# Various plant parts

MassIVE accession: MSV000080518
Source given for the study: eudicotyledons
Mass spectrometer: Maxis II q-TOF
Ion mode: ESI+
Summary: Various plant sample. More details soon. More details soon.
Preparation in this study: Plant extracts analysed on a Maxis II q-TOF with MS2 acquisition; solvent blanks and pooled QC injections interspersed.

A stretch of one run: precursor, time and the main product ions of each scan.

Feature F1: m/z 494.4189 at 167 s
DOMINANT (30-100%):
361.3081
INTERMEDIATE (5-30%):
343.2983 / 378.3336 / 441.3754 / 362.3121 / 423.3577 / 344.3008 / 325.2890 / 494.4173
MINOR (0-5%):
135.1166

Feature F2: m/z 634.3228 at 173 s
DOMINANT (30-100%):
417.2245 / 297.1818 / 357.2040 / 279.1718
INTERMEDIATE (5-30%):
375.2171 / 315.1924 / 269.1871 / 161.0951 / 237.1633 / 418.2329

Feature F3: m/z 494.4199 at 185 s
DOMINANT (30-100%):
361.3077
INTERMEDIATE (5-30%):
378.3327 / 343.2993 / 441.3706 / 362.3110 / 423.3625 / 325.2836 / 494.4181 / 379.3378 / 207.1767

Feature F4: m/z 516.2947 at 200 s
DOMINANT (30-100%):
299.1999
INTERMEDIATE (5-30%):
281.1868 / 481.2532 / 105.0336 / 300.2049 / 253.1964 / 243.1740 / 313.1794 / 271.2047 / 421.2342

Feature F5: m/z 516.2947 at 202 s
DOMINANT (30-100%):
299.1989
INTERMEDIATE (5-30%):
481.2531 / 281.1882 / 300.2030 / 271.1995 / 243.1756 / 480.2453 / 313.1752 / 135.1130 / 456.3852

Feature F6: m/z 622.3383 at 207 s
DOMINANT (30-100%):
301.2142 / 283.2037
INTERMEDIATE (5-30%):
189.1268 / 215.1422 / 105.0327 / 265.1938 / 121.0985 / 261.1852 / 243.1731 / 302.2188

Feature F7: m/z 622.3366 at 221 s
DOMINANT (30-100%):
301.2149 / 283.2050
INTERMEDIATE (5-30%):
215.1415 / 302.2199 / 189.1267 / 261.1868 / 265.1935 / 243.1729 / 225.1623
MINOR (0-5%):
105.0321

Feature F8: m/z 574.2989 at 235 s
DOMINANT (30-100%):
297.1819 / 269.1895 / 279.1706 / 105.0323 / 513.3574 / 315.1917 / 251.1818 / 287.1962 / 357.2043
INTERMEDIATE (5-30%):
227.1441

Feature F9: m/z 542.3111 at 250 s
DOMINANT (30-100%):
299.1980
INTERMEDIATE (5-30%):
359.2221 / 300.2037 / 281.1917 / 313.1802 / 131.0482 / 271.2059 / 163.1461 / 107.0479 / 175.1489

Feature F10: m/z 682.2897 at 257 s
DOMINANT (30-100%):
439.2058 / 682.2835 / 440.2133 / 621.2614 / 622.2656
INTERMEDIATE (5-30%):
499.2323 / 500.2456 / 379.1868 / 559.2466
MINOR (0-5%):
441.2083

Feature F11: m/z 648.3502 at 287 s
DOMINANT (30-100%):
301.2133 / 283.2047
INTERMEDIATE (5-30%):
105.0330 / 265.1936 / 189.1273 / 284.2051 / 261.1836 / 175.1122 / 302.2163 / 283.2400

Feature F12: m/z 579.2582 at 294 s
DOMINANT (30-100%):
579.2509 / 519.2326
INTERMEDIATE (5-30%):
520.2359 / 457.2211 / 88.0758 / 397.1955 / 133.1030 / 107.0453 / 107.0819 / 519.2911

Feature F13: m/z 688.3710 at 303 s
DOMINANT (30-100%):
88.0758 / 299.2019 / 481.2555 / 281.1930 / 253.1905
INTERMEDIATE (5-30%):
341.2154 / 263.1787 / 271.2059 / 688.3719 / 403.2233

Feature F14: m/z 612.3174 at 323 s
DOMINANT (30-100%):
313.1786 / 295.1680
INTERMEDIATE (5-30%):
267.1747 / 223.0969 / 314.1819 / 205.0860 / 285.1841 / 225.1223 / 177.0925 / 277.1549

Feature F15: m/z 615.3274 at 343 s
DOMINANT (30-100%):
417.2228 / 297.1835 / 279.1730
INTERMEDIATE (5-30%):
269.1862 / 251.1780 / 357.2096 / 313.1759 / 239.1444 / 315.1942 / 209.1269

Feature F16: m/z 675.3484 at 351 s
DOMINANT (30-100%):
417.2213
INTERMEDIATE (5-30%):
357.2107 / 297.1770 / 339.1960 / 279.1623 / 237.1626 / 175.1144 / 135.0793 / 209.1320 / 149.1008

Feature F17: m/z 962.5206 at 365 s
DOMINANT (30-100%):
313.1790
INTERMEDIATE (5-30%):
295.1682 / 473.2504 / 314.1834 / 267.1755
MINOR (0-5%):
395.2186 / 474.2637

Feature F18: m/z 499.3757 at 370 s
DOMINANT (30-100%):
499.3748
MINOR (0-5%):
299.1885 / 269.1740 / 421.3462 / 315.1975 / 119.0846 / 147.0809 / 481.3510 / 122.1111 / 133.1024

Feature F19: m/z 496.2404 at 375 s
DOMINANT (30-100%):
496.2415 / 297.1815 / 105.0335 / 395.1811 / 295.1659
INTERMEDIATE (5-30%):
313.1787 / 419.2195 / 161.0985 / 335.1593 / 396.1886

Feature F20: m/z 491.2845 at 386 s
DOMINANT (30-100%):
313.1789 / 314.1814
INTERMEDIATE (5-30%):
295.1678 / 455.3511 / 456.3550 / 296.1695 / 473.3609
MINOR (0-5%):
473.2433 / 267.1697 / 457.3700

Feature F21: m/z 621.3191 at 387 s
DOMINANT (30-100%):
299.2003 / 300.2021
INTERMEDIATE (5-30%):
281.1873 / 105.0336 / 249.1096 / 561.2415 / 271.2058 / 259.1692 / 295.1689 / 282.1946

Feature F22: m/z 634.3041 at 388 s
DOMINANT (30-100%):
313.1791 / 435.2154 / 295.1685
INTERMEDIATE (5-30%):
285.1855 / 417.2072 / 617.2794 / 407.2213 / 225.1267 / 105.0333 / 539.2474

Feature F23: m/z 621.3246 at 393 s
DOMINANT (30-100%):
299.1989 / 300.2018
INTERMEDIATE (5-30%):
281.1882 / 105.0328 / 439.2094 / 271.2044 / 317.2077 / 282.1926 / 175.1114 / 259.1670

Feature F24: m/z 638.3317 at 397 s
DOMINANT (30-100%):
313.1773 / 249.1107 / 231.1009 / 295.1664
INTERMEDIATE (5-30%):
125.0580 / 203.1039 / 267.1697 / 147.1181 / 314.1824 / 232.1033

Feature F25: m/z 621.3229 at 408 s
DOMINANT (30-100%):
299.1998 / 439.2076 / 300.2040
INTERMEDIATE (5-30%):
105.0327 / 281.1912 / 271.2043 / 253.1945 / 175.1125 / 259.1699 / 282.1911

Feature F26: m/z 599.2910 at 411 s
DOMINANT (30-100%):
417.2253 / 279.1726 / 297.1818
INTERMEDIATE (5-30%):
251.1790 / 280.1774 / 269.1871 / 171.1143 / 157.0995 / 339.1922 / 418.2277

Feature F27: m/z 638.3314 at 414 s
DOMINANT (30-100%):
249.1107 / 313.1778 / 231.0989
INTERMEDIATE (5-30%):
147.1146 / 203.1057 / 295.1640 / 267.1745 / 314.1785 / 225.1268 / 185.0932

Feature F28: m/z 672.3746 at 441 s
DOMINANT (30-100%):
311.1629 / 293.1525
INTERMEDIATE (5-30%):
265.1576 / 275.1365 / 595.3247 / 312.1665 / 189.0885 / 283.1715 / 247.1449 / 161.0979

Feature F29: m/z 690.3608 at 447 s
DOMINANT (30-100%):
283.2052
INTERMEDIATE (5-30%):
265.1939 / 284.2095 / 301.2160 / 197.1311
MINOR (0-5%):
211.1479 / 189.1281 / 225.1641 / 209.1320 / 105.0342

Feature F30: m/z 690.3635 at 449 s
DOMINANT (30-100%):
283.2049
INTERMEDIATE (5-30%):
284.2085 / 265.1939 / 301.2149 / 197.1313
MINOR (0-5%):
209.1328 / 225.1635 / 105.0333 / 199.1462 / 211.1470

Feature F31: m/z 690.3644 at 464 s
DOMINANT (30-100%):
283.2045
INTERMEDIATE (5-30%):
284.2078 / 265.1952 / 301.2141 / 197.1313
MINOR (0-5%):
105.0337 / 199.1474 / 209.1302 / 225.1620 / 189.1272

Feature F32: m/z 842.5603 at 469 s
DOMINANT (30-100%):
335.2560 / 627.4606 / 229.1434 / 609.4556 / 529.3802 / 184.0730
INTERMEDIATE (5-30%):
275.1978 / 336.2601 / 489.3641 / 349.2329

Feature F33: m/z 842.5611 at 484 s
DOMINANT (30-100%):
335.2574 / 529.3870 / 569.4191 / 627.4567 / 229.1435 / 349.2350
INTERMEDIATE (5-30%):
609.4488 / 184.0747 / 489.3562 / 275.1974

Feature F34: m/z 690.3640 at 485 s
DOMINANT (30-100%):
283.2049
INTERMEDIATE (5-30%):
284.2069 / 265.1942 / 301.2146 / 197.1300
MINOR (0-5%):
199.1472 / 209.1326 / 211.1478 / 105.0324 / 189.1276

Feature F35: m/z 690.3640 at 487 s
DOMINANT (30-100%):
283.2050
INTERMEDIATE (5-30%):
284.2079 / 265.1944 / 301.2147 / 197.1313
MINOR (0-5%):
209.1317 / 199.1473 / 225.1631 / 189.1267 / 405.2421

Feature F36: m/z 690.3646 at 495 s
DOMINANT (30-100%):
283.2050
INTERMEDIATE (5-30%):
265.1938 / 284.2073 / 301.2140 / 197.1316
MINOR (0-5%):
199.1473 / 209.1316 / 105.0335 / 189.1264 / 225.1627

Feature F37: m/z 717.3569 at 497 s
DOMINANT (30-100%):
417.2265
INTERMEDIATE (5-30%):
297.1823 / 357.2041 / 279.1748 / 418.2309 / 657.3380 / 237.1584 / 269.1895 / 209.1178 / 184.0785

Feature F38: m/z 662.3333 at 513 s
DOMINANT (30-100%):
281.1896 / 299.1998
INTERMEDIATE (5-30%):
105.0335 / 239.1786 / 282.1926 / 253.1947 / 211.1469 / 197.1322
MINOR (0-5%):
359.2199 / 263.1777

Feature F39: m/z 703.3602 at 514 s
DOMINANT (30-100%):
102.0918 / 184.0741 / 181.1217 / 297.1860 / 663.2106 / 229.1400 / 335.2638 / 133.0844
INTERMEDIATE (5-30%):
165.0991 / 131.0435

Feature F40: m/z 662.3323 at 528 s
DOMINANT (30-100%):
281.1888 / 299.1983
INTERMEDIATE (5-30%):
105.0324 / 282.1918 / 239.1754 / 253.1916 / 197.1318 / 211.1457 / 271.2050 / 341.2097

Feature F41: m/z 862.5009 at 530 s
DOMINANT (30-100%):
862.4943
INTERMEDIATE (5-30%):
159.1164 / 816.4514 / 705.3762 / 583.3109 / 301.0857 / 315.1077 / 315.1877 / 568.3094 / 539.3644

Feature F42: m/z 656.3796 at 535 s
DOMINANT (30-100%):
311.1615 / 293.1526
INTERMEDIATE (5-30%):
177.1252 / 329.1742 / 265.1582 / 189.0910 / 621.3346 / 207.1038 / 107.0483 / 283.1690

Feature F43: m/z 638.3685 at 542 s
DOMINANT (30-100%):
270.3150 / 311.1613 / 175.1107 / 133.0641 / 521.2876
INTERMEDIATE (5-30%):
293.1520 / 265.1615 / 283.1626 / 147.1159 / 275.1402

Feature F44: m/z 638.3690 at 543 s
DOMINANT (30-100%):
270.3157 / 311.1650 / 133.0646 / 175.1104 / 521.2897
INTERMEDIATE (5-30%):
265.1586 / 293.1533 / 283.1675 / 107.0498 / 329.1757

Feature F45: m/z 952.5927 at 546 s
DOMINANT (30-100%):
352.3207 / 142.1589 / 210.1853
INTERMEDIATE (5-30%):
335.2935 / 212.2004 / 353.3239 / 226.1801 / 297.1846 / 175.1474 / 479.2429

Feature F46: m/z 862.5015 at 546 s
DOMINANT (30-100%):
862.5032
INTERMEDIATE (5-30%):
184.0724 / 735.3989 / 301.0885 / 569.2958 / 816.4601 / 336.2574 / 736.4143 / 120.0919 / 149.0988

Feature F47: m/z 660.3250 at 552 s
DOMINANT (30-100%):
279.1730 / 131.0478 / 313.1780
INTERMEDIATE (5-30%):
285.1824 / 251.1774 / 297.1824 / 105.0312 / 173.0958 / 231.1379 / 211.1096

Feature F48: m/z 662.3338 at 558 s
DOMINANT (30-100%):
281.1891
INTERMEDIATE (5-30%):
299.1989 / 105.0335 / 253.1927 / 197.1315 / 282.1923 / 239.1830 / 211.1469 / 157.1040 / 184.0734

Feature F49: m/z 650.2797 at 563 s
DOMINANT (30-100%):
184.0732 / 650.2801
INTERMEDIATE (5-30%):
105.0351 / 163.1108 / 121.1025 / 285.1504 / 173.0938 / 501.2168
MINOR (0-5%):
145.1041 / 185.0752

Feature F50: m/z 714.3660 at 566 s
DOMINANT (30-100%):
88.0755
INTERMEDIATE (5-30%):
255.1577 / 516.3748 / 256.1620 / 479.2489 / 229.1387 / 337.2712
MINOR (0-5%):
95.0877 / 627.4509 / 131.0841

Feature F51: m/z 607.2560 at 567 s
DOMINANT (30-100%):
607.2524
INTERMEDIATE (5-30%):
547.2292
MINOR (0-5%):
579.2614 / 548.2357 / 547.3582 / 107.0863 / 173.1274 / 575.2180 / 445.3738 / 133.0886

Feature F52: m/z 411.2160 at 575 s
DOMINANT (30-100%):
311.1610 / 293.1526
INTERMEDIATE (5-30%):
83.0481 / 265.1555 / 225.1259 / 283.1640 / 251.1377 / 275.1261 / 207.1161 / 195.1190

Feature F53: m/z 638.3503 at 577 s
DOMINANT (30-100%):
355.1698 / 293.1537 / 325.1605 / 521.2699 / 149.0948
INTERMEDIATE (5-30%):
337.1569 / 107.0485 / 354.1747 / 327.1774 / 265.1537

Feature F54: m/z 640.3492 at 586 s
DOMINANT (30-100%):
313.1786
INTERMEDIATE (5-30%):
295.1684 / 311.1632 / 314.1820 / 355.1807 / 267.1707 / 356.1748
MINOR (0-5%):
177.1284 / 107.0482 / 313.2356

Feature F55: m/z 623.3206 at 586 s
DOMINANT (30-100%):
313.1773
INTERMEDIATE (5-30%):
295.1675 / 267.1722 / 623.3206 / 314.1842 / 251.1408 / 277.1567 / 211.1113 / 209.0956
MINOR (0-5%):
285.1808

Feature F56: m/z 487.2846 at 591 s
DOMINANT (30-100%):
175.1106 / 133.0650
INTERMEDIATE (5-30%):
487.2825 / 295.1649 / 469.3293 / 147.1181 / 469.2822 / 121.1002 / 453.3392 / 107.0519

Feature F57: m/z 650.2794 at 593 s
DOMINANT (30-100%):
650.2792 / 184.0743
INTERMEDIATE (5-30%):
105.0331 / 173.0970 / 269.1888 / 441.1978 / 589.2599 / 501.2268 / 163.1128 / 270.1984

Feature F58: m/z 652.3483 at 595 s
DOMINANT (30-100%):
189.0909 / 311.1626
INTERMEDIATE (5-30%):
293.1502 / 617.3079 / 161.0962 / 329.1743 / 265.1601 / 283.1670 / 207.1048 / 312.1648

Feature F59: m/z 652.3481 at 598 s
DOMINANT (30-100%):
189.0912 / 311.1628
INTERMEDIATE (5-30%):
293.1538 / 161.0960 / 617.3067 / 207.1006 / 265.1590 / 283.1697 / 275.1393 / 329.1750

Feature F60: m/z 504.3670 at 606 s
DOMINANT (30-100%):
97.0631 / 159.1157 / 469.3687 / 175.1517 / 451.3552 / 504.3744 / 487.3427 / 125.0946 / 163.1491 / 187.1448

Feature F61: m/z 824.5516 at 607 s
DOMINANT (30-100%):
335.2571 / 609.4503 / 627.4605 / 349.2346
INTERMEDIATE (5-30%):
275.1996 / 628.4736 / 610.4587 / 336.2587 / 259.2096 / 555.4013

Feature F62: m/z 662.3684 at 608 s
DOMINANT (30-100%):
311.1635 / 184.0741 / 177.1275 / 293.1514
INTERMEDIATE (5-30%):
523.3033 / 107.0489 / 227.1020 / 265.1544 / 283.1699 / 312.1677

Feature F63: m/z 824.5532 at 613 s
DOMINANT (30-100%):
335.2568 / 609.4505 / 627.4587 / 349.2357
INTERMEDIATE (5-30%):
275.2003 / 610.4517 / 628.4629 / 336.2603 / 257.1904 / 333.2404

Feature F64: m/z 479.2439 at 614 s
DOMINANT (30-100%):
295.1677 / 313.1775 / 297.1828 / 149.0940 / 269.1875 / 267.1727
INTERMEDIATE (5-30%):
255.1369 / 315.1903 / 285.1843 / 277.1589

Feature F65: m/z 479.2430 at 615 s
DOMINANT (30-100%):
313.1791 / 295.1703 / 269.1880 / 297.1855 / 149.0950 / 315.1973
INTERMEDIATE (5-30%):
105.0309 / 277.1549 / 171.1188 / 287.1981

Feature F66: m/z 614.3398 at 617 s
DOMINANT (30-100%):
297.1838 / 311.1627 / 313.1773 / 279.1723 / 293.1523 / 315.1939 / 269.1889
INTERMEDIATE (5-30%):
175.1110 / 419.2177 / 437.2288

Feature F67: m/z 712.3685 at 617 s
DOMINANT (30-100%):
311.1637 / 293.1514 / 265.1567
INTERMEDIATE (5-30%):
635.3136 / 312.1647 / 275.1375 / 227.1064 / 283.1689 / 241.1344 / 145.0982

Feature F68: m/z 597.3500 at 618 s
DOMINANT (30-100%):
311.1616 / 293.1513 / 313.1804 / 227.1019 / 151.1119 / 175.1126 / 107.0534 / 269.1844 / 315.1911 / 265.1545

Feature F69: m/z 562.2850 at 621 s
DOMINANT (30-100%):
562.2831 / 395.1814 / 335.1618 / 396.1869
INTERMEDIATE (5-30%):
336.1663 / 501.2607 / 502.2601 / 313.1759 / 215.1094 / 201.0538

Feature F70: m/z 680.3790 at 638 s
DOMINANT (30-100%):
311.1647 / 293.1529 / 133.0654 / 175.1122 / 563.3005 / 147.1191 / 265.1554
INTERMEDIATE (5-30%):
283.1665 / 312.1684 / 107.0500

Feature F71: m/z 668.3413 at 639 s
DOMINANT (30-100%):
163.0751 / 311.1645 / 293.1496
INTERMEDIATE (5-30%):
161.0975 / 283.1700 / 165.1306 / 265.1552 / 591.2939 / 189.0950 / 195.1191

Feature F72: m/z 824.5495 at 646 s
DOMINANT (30-100%):
335.2583 / 609.4511 / 349.2361 / 627.4608
INTERMEDIATE (5-30%):
275.2004 / 489.3588 / 610.4573 / 229.1413 / 569.4191 / 227.1251

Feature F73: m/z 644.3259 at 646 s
DOMINANT (30-100%):
543.2742 / 644.3263 / 544.2760 / 351.1573
INTERMEDIATE (5-30%):
352.1604 / 545.2814 / 525.2674 / 269.1888 / 526.2672 / 105.0336

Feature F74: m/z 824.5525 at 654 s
DOMINANT (30-100%):
335.2585 / 489.3578 / 609.4520 / 229.1437 / 349.2382
INTERMEDIATE (5-30%):
529.3912 / 627.4628 / 275.1985 / 261.2193 / 610.4551

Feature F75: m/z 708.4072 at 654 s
DOMINANT (30-100%):
88.0772 / 311.1641 / 175.1133 / 293.1562
INTERMEDIATE (5-30%):
603.3269 / 133.0649 / 265.1612 / 329.1763 / 283.1704 / 161.0999

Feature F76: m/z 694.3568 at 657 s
DOMINANT (30-100%):
189.0908 / 311.1636
INTERMEDIATE (5-30%):
293.1539 / 617.3130 / 161.0950 / 283.1702 / 265.1584 / 190.0962 / 312.1617 / 499.2396

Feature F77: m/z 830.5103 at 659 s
DOMINANT (30-100%):
830.5087
MINOR (0-5%):
133.1002 / 199.1283 / 185.0683 / 184.0676 / 95.1070 / 275.1900 / 370.2566 / 229.1513 / 337.2560

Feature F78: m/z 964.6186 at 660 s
DOMINANT (30-100%):
313.2717 / 587.4644 / 507.3989 / 349.2331 / 547.4355
INTERMEDIATE (5-30%):
269.1751 / 275.1963 / 309.2078 / 314.2755 / 227.1268

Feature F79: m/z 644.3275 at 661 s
DOMINANT (30-100%):
543.2698 / 644.3253 / 544.2737 / 351.1547
INTERMEDIATE (5-30%):
311.1637 / 133.0649 / 545.2787 / 525.2532 / 175.1080 / 293.1497

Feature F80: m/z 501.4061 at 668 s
DOMINANT (30-100%):
441.3727 / 423.3613 / 442.3762 / 177.1634 / 424.3664 / 189.1641 / 501.4097
INTERMEDIATE (5-30%):
195.1731 / 217.1930 / 467.3769

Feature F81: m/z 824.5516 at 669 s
DOMINANT (30-100%):
335.2582 / 529.3887 / 349.2372 / 269.1727
INTERMEDIATE (5-30%):
609.4514 / 275.1992 / 627.4603 / 569.4191 / 309.2057 / 261.2204

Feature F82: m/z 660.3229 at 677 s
DOMINANT (30-100%):
660.3201 / 559.2670 / 560.2693 / 393.1671
INTERMEDIATE (5-30%):
499.2422 / 500.2451 / 313.1773 / 333.1436 / 625.3223 / 394.1694

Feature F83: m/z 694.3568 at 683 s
DOMINANT (30-100%):
189.0901 / 311.1627
INTERMEDIATE (5-30%):
293.1532 / 617.3106 / 265.1584 / 161.0967 / 190.0934 / 207.1017 / 283.1681 / 275.1340

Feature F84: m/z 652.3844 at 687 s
DOMINANT (30-100%):
313.1776 / 88.0762
INTERMEDIATE (5-30%):
295.1636 / 314.1805 / 133.0665
MINOR (0-5%):
267.1697 / 355.1867 / 565.3105 / 285.1903 / 277.1506

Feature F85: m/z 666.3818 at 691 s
DOMINANT (30-100%):
355.1689 / 177.1267 / 549.2990
INTERMEDIATE (5-30%):
325.1567 / 293.1525 / 327.1749 / 337.1596 / 107.0482 / 354.1758 / 265.1568

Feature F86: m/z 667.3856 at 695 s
DOMINANT (30-100%):
355.1704 / 177.1264 / 356.1732 / 325.1592 / 549.2949
INTERMEDIATE (5-30%):
107.0478 / 327.1731 / 337.1578 / 550.3030 / 265.1547

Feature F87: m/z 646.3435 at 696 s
DOMINANT (30-100%):
545.2830 / 646.3368 / 546.2888 / 351.1569
INTERMEDIATE (5-30%):
333.1420 / 352.1517 / 191.1778 / 547.2917 / 107.0467 / 312.1713

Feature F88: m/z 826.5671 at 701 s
DOMINANT (30-100%):
335.2571 / 529.3870 / 489.3573 / 611.4793
INTERMEDIATE (5-30%):
229.1397 / 629.4705 / 351.2530 / 269.1720 / 337.2718 / 277.2135

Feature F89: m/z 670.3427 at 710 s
DOMINANT (30-100%):
670.3406 / 569.2878 / 570.2876 / 351.1546
INTERMEDIATE (5-30%):
352.1556 / 333.1443 / 571.2894 / 552.2755 / 109.1029
MINOR (0-5%):
490.3595

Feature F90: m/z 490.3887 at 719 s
DOMINANT (30-100%):
490.3913 / 135.1162 / 93.0703 / 147.1166 / 109.1012 / 95.0843 / 161.1327 / 107.0854 / 159.1163 / 439.3578

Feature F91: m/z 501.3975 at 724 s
DOMINANT (30-100%):
501.3944 / 423.3617 / 441.3716
INTERMEDIATE (5-30%):
251.1987 / 424.3596 / 442.3820 / 195.1772 / 485.3707 / 203.1802 / 411.3607

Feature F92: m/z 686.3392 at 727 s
DOMINANT (30-100%):
686.3381 / 585.2805 / 586.2863 / 393.1648
INTERMEDIATE (5-30%):
525.2551 / 526.2653 / 333.1439 / 394.1709 / 334.1510 / 293.1529

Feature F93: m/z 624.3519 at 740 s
DOMINANT (30-100%):
295.1678 / 267.1732 / 277.1574 / 313.1794
INTERMEDIATE (5-30%):
355.1903 / 133.0641 / 337.1798 / 175.1117 / 249.1623 / 225.1248

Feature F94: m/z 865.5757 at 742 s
DOMINANT (30-100%):
865.5749
INTERMEDIATE (5-30%):
229.1342 / 335.2568 / 491.3749 / 213.1673 / 133.1025 / 778.5886 / 617.5007 / 123.0858 / 492.3721

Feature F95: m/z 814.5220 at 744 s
DOMINANT (30-100%):
814.5134 / 184.0720
INTERMEDIATE (5-30%):
185.0777
MINOR (0-5%):
313.1828 / 337.2617 / 239.1690 / 459.3792 / 325.2703 / 796.5359 / 247.1430

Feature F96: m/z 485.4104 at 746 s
DOMINANT (30-100%):
485.4163 / 427.3565
INTERMEDIATE (5-30%):
409.3422 / 191.1838 / 444.3834 / 426.4096 / 177.1664 / 109.1024 / 466.3475 / 135.1180

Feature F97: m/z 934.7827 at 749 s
DOMINANT (30-100%):
441.3717 / 425.3766
INTERMEDIATE (5-30%):
442.3754 / 407.3672 / 426.3782 / 191.1792 / 217.1959 / 109.1016 / 207.1731 / 121.0998

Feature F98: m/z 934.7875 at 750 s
DOMINANT (30-100%):
441.3723 / 425.3771
INTERMEDIATE (5-30%):
442.3754 / 426.3795 / 407.3667 / 217.1944 / 109.1014 / 207.1735 / 247.2043
MINOR (0-5%):
369.3138

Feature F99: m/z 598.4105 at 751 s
DOMINANT (30-100%):
313.1778
INTERMEDIATE (5-30%):
295.1685 / 314.1836 / 267.1697
MINOR (0-5%):
163.1109 / 225.1262 / 183.1171 / 251.1400 / 191.1071 / 296.1762

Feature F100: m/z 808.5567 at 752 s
DOMINANT (30-100%):
611.4652 / 335.2572 / 333.2407 / 259.2042
INTERMEDIATE (5-30%):
612.4689 / 161.1319 / 241.1931 / 593.4570 / 261.2188 / 336.2619

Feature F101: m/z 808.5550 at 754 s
DOMINANT (30-100%):
611.4644 / 335.2569 / 333.2413
INTERMEDIATE (5-30%):
259.2051 / 612.4656 / 336.2593 / 593.4524 / 610.4542 / 349.2366 / 241.1922

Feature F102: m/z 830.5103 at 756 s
DOMINANT (30-100%):
830.5057
INTERMEDIATE (5-30%):
704.4014 / 703.3942 / 784.4650
MINOR (0-5%):
783.4489 / 184.0748 / 93.0787 / 340.2888 / 159.1188 / 121.1072

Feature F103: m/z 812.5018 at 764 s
DOMINANT (30-100%):
812.4979 / 184.0736
MINOR (0-5%):
135.1145 / 121.0978 / 315.1860 / 159.1171 / 151.1100 / 229.1377 / 295.1655 / 520.2772

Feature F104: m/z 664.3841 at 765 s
DOMINANT (30-100%):
295.1696 / 133.0642 / 249.1609 / 175.1112
INTERMEDIATE (5-30%):
277.1532 / 267.1717 / 587.3344 / 355.1921 / 107.0504 / 133.0948

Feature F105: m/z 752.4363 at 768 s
DOMINANT (30-100%):
88.0757 / 311.1631 / 752.4321
INTERMEDIATE (5-30%):
293.1540 / 605.3513 / 177.1265 / 283.1694 / 265.1581 / 312.1669 / 249.1287

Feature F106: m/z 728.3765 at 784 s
DOMINANT (30-100%):
311.1621 / 201.1281 / 293.1566 / 107.0857
INTERMEDIATE (5-30%):
651.3332 / 159.0797 / 161.0952 / 265.1526 / 275.1438 / 312.1671

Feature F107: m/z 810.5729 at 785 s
DOMINANT (30-100%):
613.4805 / 335.2550
INTERMEDIATE (5-30%):
261.2209 / 614.4818 / 337.2688 / 333.2416 / 595.4749 / 757.5276 / 259.2036
MINOR (0-5%):
241.1940

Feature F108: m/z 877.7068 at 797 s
DOMINANT (30-100%):
439.3563 / 421.3453 / 177.1630
INTERMEDIATE (5-30%):
440.3559 / 422.3493 / 189.1648 / 203.1784 / 393.3518 / 195.1734 / 109.1007

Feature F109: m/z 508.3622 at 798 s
DOMINANT (30-100%):
153.0900 / 508.3640 / 152.0825 / 217.1215 / 361.2720 / 163.0753
INTERMEDIATE (5-30%):
135.0816 / 209.1865 / 229.1192 / 373.2708

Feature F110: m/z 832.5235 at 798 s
DOMINANT (30-100%):
832.5263
INTERMEDIATE (5-30%):
814.5070 / 786.4860 / 746.4615 / 785.4727 / 703.4018 / 786.5027 / 745.4363 / 105.0704 / 707.4250

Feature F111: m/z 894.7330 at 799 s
DOMINANT (30-100%):
439.3566 / 421.3456
INTERMEDIATE (5-30%):
440.3589 / 177.1634 / 195.1746 / 456.3790 / 422.3483 / 203.1789
MINOR (0-5%):
189.1643 / 393.3501

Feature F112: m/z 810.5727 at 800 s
DOMINANT (30-100%):
613.4827 / 614.4855
INTERMEDIATE (5-30%):
337.2716 / 333.2421 / 259.2044 / 335.2541 / 595.4689 / 261.2182 / 241.1928 / 147.1183

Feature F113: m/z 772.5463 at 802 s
DOMINANT (30-100%):
184.0732
INTERMEDIATE (5-30%):
772.5466 / 754.5310
MINOR (0-5%):
185.0777 / 86.0960 / 107.0858 / 755.5340

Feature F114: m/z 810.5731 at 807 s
DOMINANT (30-100%):
613.4810 / 337.2696 / 333.2393 / 259.2039
INTERMEDIATE (5-30%):
614.4818 / 336.2587 / 335.2600 / 595.4744 / 161.1321 / 612.4688

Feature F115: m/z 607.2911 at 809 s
DOMINANT (30-100%):
607.2908
INTERMEDIATE (5-30%):
547.2708
MINOR (0-5%):
548.2737 / 177.0534

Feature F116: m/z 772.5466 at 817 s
DOMINANT (30-100%):
184.0737
INTERMEDIATE (5-30%):
754.5310 / 772.5427 / 185.0773
MINOR (0-5%):
229.1483 / 755.5579

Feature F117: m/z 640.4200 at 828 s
DOMINANT (30-100%):
313.1781
INTERMEDIATE (5-30%):
295.1689 / 314.1806 / 267.1753 / 277.1579
MINOR (0-5%):
296.1699 / 225.1266 / 211.1156 / 209.1294 / 285.1868

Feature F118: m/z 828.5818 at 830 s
DOMINANT (30-100%):
615.4966 / 489.3564 / 335.2565 / 337.2718
INTERMEDIATE (5-30%):
616.5010 / 229.1406 / 373.1854 / 259.2035 / 333.2398 / 490.3545
